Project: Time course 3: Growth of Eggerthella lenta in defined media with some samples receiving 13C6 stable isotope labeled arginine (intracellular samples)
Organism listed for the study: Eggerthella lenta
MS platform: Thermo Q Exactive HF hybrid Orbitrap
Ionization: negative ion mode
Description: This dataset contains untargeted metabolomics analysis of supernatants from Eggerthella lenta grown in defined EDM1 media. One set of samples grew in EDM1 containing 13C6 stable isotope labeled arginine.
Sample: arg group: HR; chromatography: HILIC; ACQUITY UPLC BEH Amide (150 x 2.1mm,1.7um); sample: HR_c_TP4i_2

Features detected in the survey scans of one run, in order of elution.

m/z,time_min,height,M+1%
209.9192,7.43,1.6e4,-
342.8780,7.43,1.5e4,-
335.8913,7.44,1.4e5,-
115.9160,7.44,7.5e4,-
313.8369,7.44,4.3e4,-
119.9243,7.44,2.3e4,-
144.9339,7.44,2.3e4,-
338.8597,7.44,1.7e4,-
284.8415,7.44,1.4e4,-
242.8732,7.44,1.4e4,-
285.9088,7.45,1.3e5,-
100.9144,7.45,1.3e5,-
195.9059,7.45,1.3e5,-
275.8800,7.45,4.9e4,-
169.8340,7.45,4.5e4,-
192.9114,7.45,4.2e4,-
128.9286,7.45,3.4e4,-
289.8858,7.45,3.0e4,-
277.8769,7.45,2.0e4,-
257.9138,7.45,1.6e4,-
307.8563,7.45,1.6e4,-
78.9591,7.45,1.5e4,-
259.8167,7.45,1.3e4,-
132.8679,7.46,7.5e4,-
174.8872,7.46,2.0e4,-
156.0304,7.46,1.6e4,-
216.8768,7.46,1.5e4,-
177.9032,7.47,1.5e5,-
118.9269,7.47,1.2e5,-
184.9160,7.47,6.7e4,-
229.9011,7.47,4.4e4,-
167.8367,7.47,3.4e4,-
118.9326,7.47,3.1e4,-
148.9188,7.47,2.7e4,-
238.8702,7.47,2.1e4,-
171.8315,7.47,1.9e4,-
239.8717,7.47,1.5e4,-
100.9517,7.48,1.5e5,-
144.9544,7.48,1.1e5,-
115.9164,7.48,6.6e4,-
144.9169,7.48,4.3e4,-
115.9283,7.48,3.3e4,-
403.8789,7.48,3.3e4,-
100.9395,7.48,2.5e4,-
277.8287,7.48,1.7e4,-
299.9193,7.48,1.7e4,-
340.7963,7.48,1.6e4,-
385.8683,7.48,1.6e4,-
100.9305,7.51,4.6e4,-
353.8963,7.51,3.4e4,-
133.0507,7.51,3.1e4,-
119.9470,7.51,2.6e4,-
128.0615,7.51,1.9e4,-
337.7969,7.51,1.5e4,-
182.8966,7.51,1.4e4,-
168.8363,7.51,1.4e4,-
385.8339,7.51,1.4e4,-
201.9062,7.52,4.6e4,-
260.9164,7.52,3.4e4,-
174.9561,7.52,2.4e4,-
234.8724,7.53,1.6e4,-
239.9032,7.54,1.0e5,-
100.9531,7.54,9.0e4,-
144.8924,7.54,7.9e4,-
258.9160,7.54,7.0e4,-
164.9571,7.54,4.3e4,-
256.8466,7.54,2.6e4,-
116.9356,7.54,2.4e4,-
116.8982,7.54,1.6e4,-
170.8709,7.54,1.4e4,-
115.8985,7.56,1.3e5,-
96.9697,7.56,8.9e4,-
116.9061,7.56,5.1e4,-
240.8711,7.56,2.4e4,-
328.9041,7.56,2.2e4,-
98.9720,7.56,2.2e4,-
237.8713,7.56,1.9e4,-
421.8845,7.56,1.5e4,-
144.9183,7.57,3.9e4,-
118.9327,7.57,3.1e4,-
104.9539,7.57,2.2e4,-
375.8784,7.57,1.6e4,-
133.9237,7.57,1.4e4,-
91.0073,7.57,1.3e4,-
326.9036,7.58,5.2e4,-
272.8834,7.58,3.4e4,-
396.8920,7.58,1.5e4,-
129.9758,7.59,1.7e5,-
172.9580,7.59,8.5e4,-
218.9636,7.59,4.1e4,-
371.9013,7.59,2.1e4,-
252.9037,7.59,2.0e4,-
197.9634,7.59,1.9e4,-
264.9349,7.59,1.8e4,-
238.9320,7.59,1.8e4,-
400.9097,7.59,1.6e4,-
332.9222,7.59,1.5e4,-
115.9429,7.61,1.1e5,-
144.9301,7.61,3.0e4,-
112.9626,7.62,5.5e4,-
